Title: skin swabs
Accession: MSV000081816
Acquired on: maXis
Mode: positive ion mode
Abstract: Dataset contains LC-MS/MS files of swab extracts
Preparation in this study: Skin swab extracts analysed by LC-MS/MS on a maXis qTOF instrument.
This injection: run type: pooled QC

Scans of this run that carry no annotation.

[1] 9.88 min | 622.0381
#peak_mz|Intensity
212.2010|0.84
227.0242|0.71
274.9316|0.65
277.9771|0.81
314.9412|0.71
345.9294|0.61
395.9583|0.66
431.2624|0.64
433.9666|0.72
492.9782|1.00
518.0453|0.90
523.2204|0.64
619.4297|0.63
619.4507|0.77

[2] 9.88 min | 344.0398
#peak_mz|Intensity
196.1609|0.08
216.0939|0.09
228.1194|1.00
229.1201|0.29
251.9506|0.12
287.1526|0.06
303.0001|0.03
307.0610|0.05
342.0384|0.10
342.0681|0.10
342.1600|0.09

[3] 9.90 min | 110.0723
#peak_mz|Intensity
92.9288|0.07
110.0711|1.00

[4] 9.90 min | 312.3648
#peak_mz|Intensity
80.9483|0.07
169.1868|0.16
196.8651|0.04
228.1185|0.10
254.8226|0.20
274.1416|0.09
276.2372|0.04
312.3629|1.00

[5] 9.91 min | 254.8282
#peak_mz|Intensity
80.9465|1.00
106.0396|0.35
109.0987|0.32
119.0661|0.09
138.9068|0.79
140.9028|0.30
167.1312|0.46
196.8748|0.36
198.8641|0.37
212.2348|0.40
213.0751|0.35
230.8206|0.42
253.1777|0.21
253.2106|0.23

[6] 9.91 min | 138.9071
#peak_mz|Intensity
80.9489|1.00

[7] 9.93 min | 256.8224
#peak_mz|Intensity
82.9479|0.41
138.9077|0.55
140.9116|0.30
190.9211|0.30
195.2080|0.09
196.8673|0.18
198.8669|0.54
199.0738|0.43
237.1885|0.34
255.1171|0.10
255.1658|0.37
255.2502|1.00

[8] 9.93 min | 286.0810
#peak_mz|Intensity
82.9434|0.23
90.9781|0.16
190.1160|0.20
213.0207|0.12
215.0021|0.11
218.9195|0.29
228.1205|0.52
231.0988|0.19
243.1851|0.11
266.2480|0.12
284.1708|0.18
284.2074|0.17
284.2939|0.12
284.3257|1.00

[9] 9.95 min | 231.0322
#peak_mz|Intensity
90.9753|0.02
130.9650|0.02
144.9878|0.03
148.9753|0.24
158.9721|0.26
159.9724|0.03
171.1160|0.04
171.9936|1.00
172.0329|0.03
172.9928|0.05
173.9933|0.16
181.0071|0.08
190.0060|0.03
191.0027|0.03

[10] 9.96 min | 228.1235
#peak_mz|Intensity
90.9765|1.00
126.0529|0.18
130.9684|0.14
147.9558|0.16
158.9638|0.43
163.9644|0.17
164.9902|0.12
178.0071|0.14
179.0068|0.08
186.9819|0.16
187.0029|0.12
189.0143|0.19
190.0024|0.09
206.0168|0.10

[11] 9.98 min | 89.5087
#peak_mz|Intensity
78.0004|0.41
79.0011|0.09
81.9388|0.04
82.9975|0.25
84.0001|0.08
87.0050|1.00
88.0056|0.47

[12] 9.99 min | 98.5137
#peak_mz|Intensity
78.0005|0.21
79.0008|0.08
82.9985|0.32
86.0089|0.10
87.0044|1.00
88.0066|0.37
90.0079|0.10
90.9497|0.07
96.0105|0.09
97.0116|0.14

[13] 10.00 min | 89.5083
#peak_mz|Intensity
77.9993|0.25
79.0007|0.07
81.9464|0.03
82.9980|0.24
87.0048|1.00
87.9590|0.03
88.0053|0.16

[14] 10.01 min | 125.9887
#peak_mz|Intensity
83.9360|0.06
84.9347|0.06
84.9603|1.00
85.9432|0.07
85.9633|0.08
97.9290|0.04
98.9642|0.07
102.9716|0.18
115.9438|0.06
115.9631|0.34
116.9727|0.41
117.9680|0.05
125.9895|0.17
